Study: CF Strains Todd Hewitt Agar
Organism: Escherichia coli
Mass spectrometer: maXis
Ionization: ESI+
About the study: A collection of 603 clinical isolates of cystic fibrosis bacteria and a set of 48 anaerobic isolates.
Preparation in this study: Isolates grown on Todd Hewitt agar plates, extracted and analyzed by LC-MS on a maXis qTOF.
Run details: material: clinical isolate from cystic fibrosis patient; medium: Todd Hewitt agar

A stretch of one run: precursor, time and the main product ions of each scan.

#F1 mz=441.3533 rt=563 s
(441.352 | 100)
(83.086 | 12)
(184.980 | 11)
(165.056 | 11)
(352.678 | 10)
(355.697 | 10)
(99.078 | 10)
(270.310 | 10)
(233.152 | 9)
(137.071 | 9)
(310.312 | 9)
(438.404 | 9)
(210.158 | 8)
(258.301 | 8)
(239.127 | 8)
(123.111 | 7)
(376.370 | 7)
(438.488 | 7)
(85.064 | 7)
(147.120 | 7)
(248.906 | 7)
(338.835 | 7)
(353.185 | 7)
(439.175 | 7)
(357.138 | 6)
(315.153 | 6)
(177.051 | 6)
(375.872 | 5)
(152.102 | 5)
(207.177 | 5)
(439.346 | 5)

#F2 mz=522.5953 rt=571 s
(522.596 | 100)
(192.140 | 24)
(236.126 | 16)
(264.122 | 15)
(121.110 | 14)
(138.088 | 11)
(181.084 | 11)
(495.676 | 11)
(210.178 | 11)
(124.122 | 10)
(409.942 | 10)
(295.109 | 10)
(135.089 | 10)
(305.221 | 10)
(492.124 | 10)
(131.035 | 10)
(329.193 | 9)
(204.152 | 9)
(151.096 | 9)
(298.348 | 9)
(411.271 | 9)
(463.298 | 9)
(252.118 | 9)
(466.277 | 9)
(503.393 | 9)
(129.053 | 9)
(460.487 | 9)
(133.107 | 8)
(467.316 | 8)
(504.241 | 8)
(220.091 | 8)
(190.131 | 8)
(175.073 | 8)
(216.113 | 8)
(485.951 | 8)
(193.139 | 8)

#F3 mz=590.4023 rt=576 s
(590.397 | 100)
(478.276 | 13)
(310.309 | 12)
(177.094 | 12)
(479.281 | 10)
(106.077 | 10)
(311.290 | 10)
(203.091 | 9)
(221.118 | 9)
(181.089 | 9)
(132.106 | 8)
(191.103 | 8)
(311.323 | 8)
(429.279 | 8)
(178.092 | 8)
(309.200 | 8)
(309.328 | 8)
(324.148 | 8)
(572.362 | 8)
(445.291 | 7)
(244.180 | 7)
(321.199 | 7)
(175.957 | 7)
(89.057 | 7)
(222.133 | 7)
(107.034 | 7)
(320.149 | 7)
(485.793 | 7)
(99.078 | 7)
(103.061 | 7)
(247.202 | 7)
(351.208 | 6)
(295.204 | 6)
(520.294 | 6)
(193.114 | 6)
(448.266 | 6)

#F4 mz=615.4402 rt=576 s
(615.443 | 100)
(313.194 | 14)
(89.063 | 12)
(222.142 | 9)
(612.399 | 9)
(343.163 | 9)
(175.136 | 9)
(285.006 | 9)
(613.409 | 9)
(477.317 | 8)
(223.136 | 8)
(377.222 | 8)
(613.301 | 8)
(140.069 | 7)
(434.132 | 7)
(448.316 | 7)
(557.282 | 7)
(238.135 | 7)
(195.095 | 7)
(294.187 | 7)
(557.160 | 7)
(100.080 | 7)
(133.093 | 7)
(389.275 | 7)
(233.174 | 7)
(242.849 | 7)
(226.953 | 7)
(284.265 | 7)
(612.901 | 7)
(446.987 | 6)
(515.372 | 6)
(245.128 | 6)
(431.221 | 6)
(537.312 | 6)
(213.014 | 6)
(379.268 | 6)

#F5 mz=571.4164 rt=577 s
(571.417 | 100)
(294.205 | 14)
(459.260 | 13)
(347.144 | 12)
(133.086 | 12)
(569.296 | 11)
(568.554 | 11)
(129.125 | 11)
(458.858 | 11)
(205.122 | 10)
(524.187 | 9)
(404.258 | 9)
(369.234 | 9)
(238.145 | 9)
(196.154 | 9)
(337.311 | 9)
(181.086 | 9)
(240.054 | 9)
(151.044 | 9)
(225.112 | 9)
(271.111 | 9)
(177.133 | 8)
(295.215 | 8)
(447.403 | 8)
(253.063 | 8)
(260.116 | 8)
(210.086 | 8)
(297.285 | 8)
(569.385 | 8)
(569.536 | 8)
(199.127 | 8)
(390.362 | 8)
(153.096 | 8)
(182.085 | 8)
(106.043 | 8)
(322.202 | 8)

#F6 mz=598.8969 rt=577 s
(166.087 | 100)
(598.899 | 72)
(544.391 | 48)
(194.124 | 43)
(239.084 | 43)
(379.217 | 43)
(235.123 | 42)
(596.913 | 42)
(133.087 | 41)
(595.367 | 41)
(80.951 | 41)
(117.088 | 40)
(353.268 | 40)
(188.106 | 40)
(118.084 | 39)
(200.901 | 39)
(537.312 | 39)
(596.390 | 37)
(186.120 | 36)
(374.313 | 35)
(401.082 | 35)
(429.269 | 35)
(89.058 | 35)
(175.007 | 35)
(314.240 | 35)
(403.255 | 35)
(327.205 | 34)
(407.377 | 34)
(433.370 | 34)
(255.227 | 33)
(487.271 | 33)
(276.169 | 31)
(298.235 | 31)
(535.324 | 31)
(339.351 | 31)
(366.271 | 31)

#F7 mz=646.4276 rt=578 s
(646.429 | 100)
(586.407 | 21)
(234.148 | 14)
(534.303 | 12)
(280.153 | 10)
(235.152 | 9)
(587.406 | 8)
(281.154 | 7)
(216.098 | 7)
(644.412 | 6)
(262.147 | 6)
(283.113 | 5)
(241.104 | 5)
(474.282 | 4)
(537.256 | 4)
(584.388 | 4)
(644.556 | 4)
(459.268 | 4)
(535.306 | 3)
(223.097 | 3)
(408.265 | 3)
(179.107 | 3)
(576.894 | 3)
(219.160 | 3)
(347.137 | 3)
(236.155 | 3)
(285.134 | 3)
(643.529 | 3)
(177.059 | 3)
(362.165 | 3)
(643.438 | 3)
(422.164 | 3)
(79.942 | 3)
(322.172 | 3)
(335.830 | 3)
(148.086 | 3)

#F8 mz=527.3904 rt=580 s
(527.389 | 100)
(133.088 | 19)
(525.386 | 12)
(525.476 | 12)
(490.163 | 12)
(450.461 | 11)
(510.510 | 11)
(427.296 | 10)
(211.095 | 10)
(274.164 | 10)
(343.797 | 10)
(230.157 | 10)
(444.469 | 10)
(175.154 | 9)
(385.171 | 9)
(525.289 | 9)
(525.301 | 9)
(153.096 | 8)
(351.890 | 8)
(525.540 | 8)
(223.118 | 8)
(199.153 | 8)
(277.002 | 8)
(443.673 | 8)
(339.292 | 8)
(443.288 | 8)
(453.835 | 8)
(525.854 | 7)
(222.110 | 7)
(255.221 | 7)
(525.786 | 7)
(440.835 | 7)
(488.236 | 7)
(507.424 | 7)
(524.599 | 7)
(184.883 | 7)

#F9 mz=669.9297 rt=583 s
(669.929 | 100)
(132.100 | 75)
(667.455 | 55)
(254.145 | 49)
(203.130 | 43)
(117.096 | 41)
(236.123 | 40)
(261.171 | 37)
(397.214 | 36)
(87.048 | 35)
(318.137 | 34)
(661.901 | 33)
(521.995 | 29)
(283.263 | 28)
(130.159 | 27)
(340.201 | 27)
(417.233 | 25)
(80.932 | 24)
(133.109 | 24)
(115.072 | 24)
(242.193 | 24)
(272.143 | 24)
(302.203 | 24)
(335.202 | 24)
(197.079 | 24)
(200.121 | 24)
(233.183 | 24)
(338.217 | 24)
(205.136 | 23)
(309.280 | 23)
(86.097 | 22)
(467.221 | 22)
(337.154 | 22)
(477.417 | 22)
(666.481 | 22)
(132.127 | 21)

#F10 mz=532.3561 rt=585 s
(532.357 | 100)
(530.403 | 38)
(291.161 | 34)
(117.092 | 30)
(359.422 | 26)
(459.254 | 26)
(393.203 | 24)
(128.992 | 23)
(263.167 | 23)
(293.128 | 22)
(317.908 | 22)
(530.846 | 22)
(144.076 | 21)
(177.112 | 21)
(461.225 | 21)
(210.111 | 21)
(530.349 | 21)
(427.875 | 21)
(337.939 | 20)
(91.053 | 18)
(477.306 | 18)
(525.307 | 18)
(223.091 | 18)
(284.828 | 18)
(258.937 | 17)
(473.200 | 17)
(486.429 | 17)
(505.375 | 17)
(530.464 | 17)
(433.304 | 17)
(497.385 | 17)
(305.165 | 17)

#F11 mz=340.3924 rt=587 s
(340.389 | 100)
(256.261 | 19)
(293.111 | 15)
(268.268 | 14)
(95.081 | 14)
(82.028 | 12)
(156.114 | 11)
(97.101 | 11)
(292.819 | 11)
(204.135 | 10)
(249.103 | 10)
(195.073 | 9)
(197.057 | 9)
(209.104 | 9)
(268.197 | 8)
(338.363 | 7)
(296.295 | 7)
(281.177 | 7)
(282.124 | 5)

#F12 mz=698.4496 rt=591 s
(698.448 | 100)
(87.044 | 50)
(696.472 | 41)
(413.260 | 37)
(229.144 | 26)
(327.169 | 24)
(696.408 | 23)
(695.969 | 23)
(203.124 | 22)
(145.085 | 21)
(176.137 | 21)
(287.179 | 20)
(674.456 | 19)
(181.167 | 19)
(200.119 | 19)
(655.422 | 17)
(175.132 | 16)
(261.169 | 16)
(307.223 | 16)
(97.062 | 15)
(140.069 | 15)
(258.164 | 15)
(122.099 | 15)
(186.121 | 15)
(574.386 | 14)
(313.282 | 14)
(345.221 | 14)
(628.321 | 14)
(117.093 | 14)
(164.005 | 14)
(215.147 | 14)
(262.169 | 14)
(534.334 | 14)
(619.296 | 14)
(287.904 | 13)
(648.894 | 13)

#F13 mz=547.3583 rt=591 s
(157.084 | 100)
(413.263 | 59)
(414.266 | 44)
(158.085 | 17)
(291.180 | 15)
(545.372 | 14)
(545.467 | 14)
(292.224 | 13)
(241.167 | 13)
(239.103 | 12)
(301.143 | 12)
(544.461 | 11)
(193.012 | 10)
(453.992 | 10)
(505.764 | 10)
(415.277 | 10)
(302.172 | 9)
(88.113 | 9)
(167.042 | 9)
(189.019 | 9)
(486.394 | 9)
(123.083 | 9)
(249.135 | 9)
(529.517 | 9)
(129.001 | 9)
(405.290 | 9)
(219.178 | 8)
(302.139 | 8)
(522.032 | 8)
(351.976 | 8)
(417.224 | 8)
(156.985 | 8)
(487.245 | 8)

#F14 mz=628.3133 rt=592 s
(497.276 | 100)
(498.282 | 34)
(628.315 | 22)
(242.287 | 18)
(441.215 | 15)
(154.027 | 14)
(414.274 | 11)
(442.226 | 8)
(241.179 | 7)
(191.152 | 7)
(360.184 | 7)
(258.132 | 7)
(269.282 | 7)
(341.012 | 7)
(182.083 | 6)
(497.408 | 6)
(130.046 | 6)
(500.292 | 6)
(512.439 | 6)
(132.992 | 6)
(179.006 | 6)
(328.234 | 6)
(216.809 | 6)
(370.247 | 6)
(209.133 | 6)
(303.258 | 6)
(443.225 | 6)
(242.112 | 5)
(250.152 | 5)
(306.166 | 5)
(498.343 | 5)
(511.876 | 5)
(188.087 | 5)
(228.153 | 5)
(463.165 | 5)
(390.425 | 5)

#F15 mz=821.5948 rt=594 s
(821.591 | 100)
(685.439 | 15)
(233.183 | 12)
(485.325 | 12)
(336.146 | 11)
(762.498 | 11)
(186.118 | 11)
(398.146 | 11)
(295.130 | 11)
(414.272 | 10)
(759.019 | 10)
(157.090 | 10)
(434.335 | 10)
(431.188 | 10)
(431.340 | 10)
(413.273 | 9)
(776.790 | 9)
(231.165 | 9)
(429.287 | 9)
(819.468 | 9)
(433.353 | 9)
(490.163 | 9)
(383.262 | 9)
(394.284 | 9)
(133.078 | 8)
(314.198 | 8)
(534.377 | 8)
(779.180 | 8)
(147.098 | 8)
(432.184 | 8)
(292.156 | 8)
(738.857 | 8)
(101.063 | 8)
(737.534 | 8)
(344.169 | 8)
(395.204 | 8)

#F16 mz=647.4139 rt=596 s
(647.413 | 100)
(281.136 | 48)
(587.395 | 26)
(492.322 | 26)
(251.087 | 23)
(589.399 | 23)
(645.461 | 21)
(588.396 | 20)
(538.337 | 19)
(644.410 | 19)
(306.205 | 16)
(236.136 | 15)
(121.097 | 14)
(263.131 | 14)
(278.148 | 14)
(356.966 | 14)
(163.070 | 14)
(479.366 | 14)
(620.405 | 14)
(101.065 | 14)
(262.156 | 14)
(413.265 | 14)
(176.071 | 13)
(380.364 | 13)
(461.307 | 13)
(199.114 | 13)
(475.261 | 13)
(186.121 | 12)
(197.082 | 12)
(361.219 | 12)
(478.274 | 12)
(428.238 | 12)
(179.110 | 12)
(235.162 | 12)
(349.181 | 12)
(431.271 | 12)

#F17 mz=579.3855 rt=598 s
(579.389 | 100)
(577.369 | 43)
(467.252 | 18)
(465.241 | 11)
(242.277 | 8)
(251.122 | 8)
(576.884 | 8)
(197.133 | 8)
(415.286 | 8)
(247.171 | 7)
(338.163 | 7)
(322.765 | 7)
(576.694 | 7)
(157.082 | 7)
(261.152 | 7)
(389.314 | 7)
(577.558 | 7)
(206.834 | 7)
(238.105 | 7)
(511.346 | 7)
(576.415 | 7)
(298.273 | 7)
(523.330 | 7)
(176.068 | 6)
(281.167 | 6)
(504.277 | 6)
(181.113 | 6)
(466.242 | 6)
(199.083 | 6)
(313.279 | 6)
(425.326 | 6)
(577.859 | 6)
(521.320 | 6)
(576.334 | 6)
(248.119 | 6)
(453.336 | 6)

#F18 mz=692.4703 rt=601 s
(689.513 | 100)
(690.516 | 71)
(632.446 | 67)
(692.469 | 61)
(551.500 | 18)
(633.452 | 18)
(520.310 | 14)
(450.274 | 14)
(200.091 | 13)
(211.060 | 13)
(284.144 | 12)
(505.371 | 10)
(464.540 | 10)
(498.343 | 10)
(133.088 | 9)
(414.282 | 9)
(124.017 | 9)
(239.247 | 9)
(152.954 | 9)
(611.480 | 9)
(90.977 | 9)
(117.088 | 9)
(219.183 | 9)
(363.201 | 9)
(415.065 | 9)
(310.218 | 8)
(87.041 | 8)
(690.428 | 8)
(311.294 | 8)
(311.073 | 8)
(323.312 | 8)
(397.270 | 8)
(532.453 | 8)
(610.461 | 8)
(549.482 | 8)
(552.499 | 8)

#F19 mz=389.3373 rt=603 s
(149.023 | 100)
(387.197 | 30)
(341.193 | 21)
(389.334 | 20)
(75.051 | 14)
(107.087 | 12)
(387.235 | 11)
(297.322 | 9)
(296.319 | 8)
(78.966 | 8)
(144.991 | 8)
(163.047 | 8)
(283.159 | 8)
(222.056 | 8)
(342.195 | 8)
(117.054 | 7)
(164.985 | 7)
(343.981 | 7)
(326.910 | 6)
(329.705 | 6)
(358.815 | 5)
(346.201 | 4)

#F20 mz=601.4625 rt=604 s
(601.465 | 100)
(421.262 | 6)
(107.967 | 5)
(87.043 | 5)
(237.115 | 5)
(105.073 | 5)
(371.223 | 5)
(344.132 | 5)
(465.294 | 5)
(434.389 | 5)
(599.334 | 5)
(171.079 | 5)
(593.756 | 5)
(210.137 | 5)
(322.164 | 5)
(339.677 | 5)
(403.179 | 5)
(485.311 | 5)
(432.171 | 4)
(525.417 | 4)
(565.361 | 4)
(509.019 | 4)
(261.120 | 4)
(403.239 | 4)
(577.500 | 4)
(276.166 | 4)
(392.245 | 4)
(170.126 | 4)
(249.138 | 4)
(483.657 | 4)
(375.326 | 4)
(338.316 | 4)
(435.292 | 4)
(577.295 | 4)
(346.415 | 4)
(512.371 | 4)

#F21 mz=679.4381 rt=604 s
(679.436 | 100)
(239.091 | 76)
(677.410 | 69)
(607.387 | 44)
(663.446 | 43)
(495.265 | 38)
(551.323 | 24)
(552.334 | 24)
(477.317 | 21)
(215.147 | 20)
(617.399 | 20)
(195.101 | 20)
(135.084 | 19)
(608.391 | 18)
(535.470 | 17)
(538.482 | 16)
(251.204 | 16)
(664.449 | 15)
(677.526 | 14)
(537.481 | 14)
(676.447 | 13)
(551.391 | 13)
(159.084 | 12)
(223.147 | 12)
(193.090 | 11)
(237.081 | 11)
(568.315 | 11)
(221.083 | 11)
(341.196 | 11)
(349.255 | 11)
(537.921 | 11)
(165.087 | 10)
(240.094 | 10)
(203.179 | 10)
(337.158 | 10)
(410.380 | 10)

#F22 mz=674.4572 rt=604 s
(156.137 | 100)
(674.454 | 76)
(237.079 | 44)
(200.165 | 33)
(142.122 | 29)
(535.473 | 28)
(170.158 | 28)
(562.339 | 20)
(95.084 | 19)
(619.438 | 17)
(672.443 | 17)
(177.114 | 17)
(505.353 | 16)
(427.246 | 15)
(193.081 | 15)
(657.424 | 15)
(124.135 | 15)
(248.047 | 15)
(509.194 | 15)
(138.146 | 14)
(367.376 | 14)
(377.149 | 14)
(457.429 | 14)
(138.125 | 14)
(261.157 | 14)
(294.174 | 14)
(395.239 | 14)
(117.073 | 14)
(558.253 | 14)
(362.167 | 14)
(520.480 | 14)
(107.963 | 13)
(311.258 | 13)
(565.354 | 13)
(646.409 | 13)
(671.399 | 13)

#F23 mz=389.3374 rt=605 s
(149.023 | 100)
(150.029 | 18)
(184.897 | 11)
(193.197 | 11)
(170.035 | 10)
(387.313 | 10)
(109.102 | 9)
(149.082 | 9)
(368.379 | 9)
(287.145 | 9)
(167.038 | 8)
(283.147 | 8)
(333.165 | 8)
(249.028 | 8)
(151.013 | 8)
(62.064 | 8)
(221.843 | 8)
(140.910 | 8)
(325.327 | 8)
(387.194 | 8)
(162.989 | 8)
(187.033 | 8)
(387.232 | 7)
(349.170 | 7)
(179.091 | 6)
(190.905 | 6)
(358.014 | 6)
(235.206 | 5)
(341.192 | 5)

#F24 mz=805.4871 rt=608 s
(415.172 | 100)
(527.295 | 88)
(471.236 | 83)
(416.176 | 82)
(472.241 | 60)
(528.298 | 53)
(637.294 | 40)
(163.110 | 36)
(581.237 | 30)
(731.461 | 29)
(564.223 | 29)
(619.289 | 26)
(473.250 | 26)
(563.214 | 25)
(280.174 | 21)
(582.251 | 20)
(675.358 | 19)
(638.298 | 18)
(237.173 | 17)
(150.067 | 17)
(365.196 | 16)
(159.097 | 16)
(219.173 | 15)
(386.299 | 15)
(478.256 | 15)
(605.404 | 15)
(468.322 | 15)
(503.495 | 15)
(214.150 | 15)
(324.181 | 15)
(496.299 | 15)
(284.289 | 14)
(219.104 | 14)
(407.293 | 14)
(174.190 | 14)
(247.112 | 14)

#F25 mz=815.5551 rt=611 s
(815.558 | 100)
(117.092 | 82)
(186.125 | 74)
(175.132 | 61)
(101.097 | 57)
(244.164 | 55)
(215.144 | 51)
(813.078 | 47)
(203.125 | 45)
(371.779 | 41)
(87.046 | 37)
(233.207 | 37)
(173.137 | 33)
(118.096 | 33)
(796.407 | 33)
(177.107 | 32)
(319.210 | 30)
(424.232 | 30)
(691.417 | 30)
(208.134 | 29)
(305.165 | 29)
(360.750 | 29)
(176.137 | 28)
(524.378 | 28)
(812.025 | 28)
(813.580 | 28)
(157.122 | 27)
(380.221 | 27)
(665.476 | 27)
(173.118 | 26)
(356.815 | 26)
(515.480 | 26)
(563.517 | 26)
(677.437 | 26)
(275.281 | 25)
(812.104 | 25)

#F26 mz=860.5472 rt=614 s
(860.546 | 100)
(858.529 | 32)
(800.536 | 25)
(527.294 | 22)
(246.132 | 20)
(186.121 | 19)
(856.468 | 17)
(843.977 | 16)
(685.528 | 16)
(206.145 | 16)
(493.275 | 16)
(509.334 | 16)
(216.926 | 16)
(416.224 | 15)
(515.386 | 15)
(731.413 | 15)
(798.559 | 15)
(832.661 | 15)
(801.515 | 15)
(391.223 | 14)
(469.368 | 14)
(415.166 | 14)
(688.461 | 14)
(491.303 | 14)
(197.085 | 14)
(199.105 | 14)
(462.066 | 14)
(562.305 | 14)
(764.796 | 14)
(117.092 | 13)
(137.055 | 13)
(113.134 | 13)
(637.304 | 13)
(416.174 | 13)
(434.273 | 13)
(132.106 | 12)

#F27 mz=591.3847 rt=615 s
(591.387 | 100)
(213.076 | 34)
(531.366 | 24)
(211.059 | 16)
(479.266 | 16)
(480.262 | 15)
(552.354 | 14)
(367.136 | 13)
(481.275 | 11)
(474.290 | 11)
(533.382 | 11)
(391.289 | 10)
(305.176 | 8)
(588.412 | 8)
(310.204 | 8)
(418.230 | 8)
(267.118 | 8)
(475.293 | 7)
(482.276 | 7)
(588.463 | 7)
(553.359 | 7)
(89.063 | 7)
(588.548 | 7)
(589.427 | 6)
(335.219 | 6)
(589.418 | 6)
(167.073 | 6)
(307.174 | 6)
(309.123 | 6)
(354.210 | 6)
(291.225 | 6)
(298.129 | 6)
(534.379 | 6)
(420.235 | 6)
(310.314 | 5)
(321.249 | 5)

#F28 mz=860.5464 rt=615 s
(860.551 | 100)
(800.535 | 23)
(178.118 | 19)
(226.956 | 19)
(857.590 | 18)
(782.529 | 18)
(471.224 | 18)
(438.068 | 17)
(519.388 | 17)
(478.317 | 17)
(686.377 | 17)
(89.056 | 16)
(379.210 | 16)
(230.127 | 15)
(553.305 | 15)
(299.173 | 15)
(438.223 | 15)
(744.444 | 15)
(319.242 | 14)
(378.186 | 14)
(748.452 | 14)
(435.259 | 14)
(524.702 | 13)
(856.585 | 13)
(857.097 | 13)
(302.103 | 13)
(347.282 | 13)
(460.440 | 13)
(129.051 | 13)
(317.186 | 13)
(756.485 | 13)
(736.487 | 13)
(667.375 | 12)
(554.428 | 12)
(605.096 | 12)
(702.048 | 12)

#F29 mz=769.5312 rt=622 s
(769.529 | 100)
(600.430 | 15)
(336.833 | 14)
(421.261 | 14)
(486.362 | 14)
(430.293 | 13)
(318.209 | 12)
(708.464 | 12)
(105.058 | 11)
(390.213 | 11)
(430.338 | 11)
(214.104 | 11)
(477.261 | 11)
(150.091 | 11)
(709.463 | 11)
(216.095 | 11)
(711.551 | 11)
(317.220 | 11)
(332.143 | 11)
(477.321 | 11)
(765.499 | 11)
(198.024 | 10)
(164.008 | 10)
(352.166 | 10)
(406.243 | 10)
(713.499 | 10)
(175.134 | 10)
(203.125 | 10)
(233.175 | 10)
(389.207 | 10)
(249.125 | 10)
(659.424 | 10)
(712.476 | 10)
(101.067 | 9)
(290.988 | 9)
(767.779 | 9)

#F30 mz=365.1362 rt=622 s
(284.294 | 100)
(90.058 | 64)
(363.171 | 62)
(110.099 | 55)
(324.328 | 48)
(136.086 | 47)
(285.302 | 46)
(107.083 | 45)
(312.034 | 45)
(184.168 | 44)
(104.891 | 43)
(293.230 | 40)
(185.178 | 38)
(335.142 | 36)
(347.067 | 34)
(319.132 | 30)
(146.001 | 28)
(349.337 | 25)
(80.065 | 24)
(242.236 | 24)
(363.334 | 23)
(162.913 | 21)
(224.904 | 20)
